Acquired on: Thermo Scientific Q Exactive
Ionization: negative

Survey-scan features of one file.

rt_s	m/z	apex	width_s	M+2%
169	283.155	2.6e5	3	-
169	79.957	2.5e5	1	-
169	356.157	2.4e5	4	-
169	315.057	2.3e5	3	-
169	250.993	1.4e5	3	-
169	493.121	7.3e5	5	-
169	451.169	4.5e5	4	-
169	85.029	4.3e5	6	-
169	78.941	3.7e5	3	-
169	264.625	3.5e5	6	-
169	239.128	3.0e5	4	-
169	454.171	2.7e5	3	-
169	459.369	2.4e5	4	-
169	417.057	9.8e5	4	-
169	390.053	7.5e5	6	-
169	313.119	6.9e5	7	-
169	115.040	5.5e5	11	-
169	133.066	4.2e5	3	-
169	462.352	2.3e5	3	-
169	140.035	2.3e5	4	-
169	831.525	1.9e5	3	-
169	149.060	1.9e5	3	-
169	265.074	8.3e5	40	-
169	771.504	6.9e5	5	-
169	803.493	4.4e5	3	-
169	611.958	4.0e5	2	-
169	459.202	4.0e5	6	-
169	80.894	3.7e5	5	-
169	373.278	3.1e5	2	-
169	470.728	2.9e5	2	-
169	479.337	2.8e5	2	-
169	533.034	2.7e5	3	-
169	828.403	2.4e5	2	-
169	359.207	2.3e5	4	-
170	280.127	4.5e5	5	-
170	613.956	3.5e5	3	-
170	486.231	2.7e5	2	-
170	611.524	2.0e5	2	-
170	384.148	1.9e5	3	-
170	743.472	1.1e6	4	-
170	414.200	1.1e6	5	-
170	495.119	7.5e5	4	-
170	457.185	6.6e5	4	-
170	145.050	5.5e5	4	-
170	478.226	5.4e5	5	-
170	455.220	4.2e5	3	-
170	453.221	3.8e5	5	-
170	492.278	3.1e5	4	-
170	260.034	3.0e5	3	-
170	409.272	2.4e5	3	-
170	84.009	2.2e5	2	-
170	288.619	2.1e5	3	-
170	97.029	1.8e5	6	-
170	487.400	1.8e5	3	-
170	175.024	6.6e5	6	-
170	333.228	5.4e5	5	-
170	418.596	3.5e5	2	-
170	137.986	3.0e5	3	-
170	122.975	2.8e5	3	-
170	227.129	2.8e5	8	-
170	376.269	2.5e5	2	-
170	542.315	2.4e5	2	-
170	467.102	2.3e5	4	-
170	116.050	2.1e5	3	-
170	329.175	1.9e5	3	-
170	219.102	1.7e5	3	-
170	258.991	1.6e5	5	-
171	461.347	8.9e5	5	-
171	403.269	6.0e5	6	-
171	448.216	4.2e5	5	-
171	446.188	3.5e5	3	-
171	473.545	3.3e5	3	-
171	447.062	3.2e5	4	-
171	78.941	2.5e5	3	-
171	113.024	2.3e5	4	-
171	190.007	2.0e5	4	-
171	268.930	1.0e6	5	-
171	76.970	4.8e5	10	-
171	533.217	4.3e5	5	-
171	255.104	3.6e5	4	-
171	299.259	3.1e5	5	-
171	385.178	2.4e5	3	-
171	230.996	2.4e5	2	-
171	80.940	2.2e5	5	-
171	335.151	2.0e5	4	-
171	491.265	2.0e5	2	-
171	196.994	1.7e5	4	-
171	165.055	1.5e5	5	-
171	505.186	3.2e5	4	-
171	277.155	2.2e5	3	-
171	465.104	2.1e5	4	-
171	307.264	1.5e5	8	-
171	269.212	1.5e5	4	-
171	164.035	1.4e5	2	-
171	119.976	1.3e5	6	-
172	926.471	4.3e5	3	-
172	264.073	2.9e5	4	-
172	668.349	2.4e5	2	-
172	804.497	1.8e5	5	-
172	343.131	1.8e5	5	-
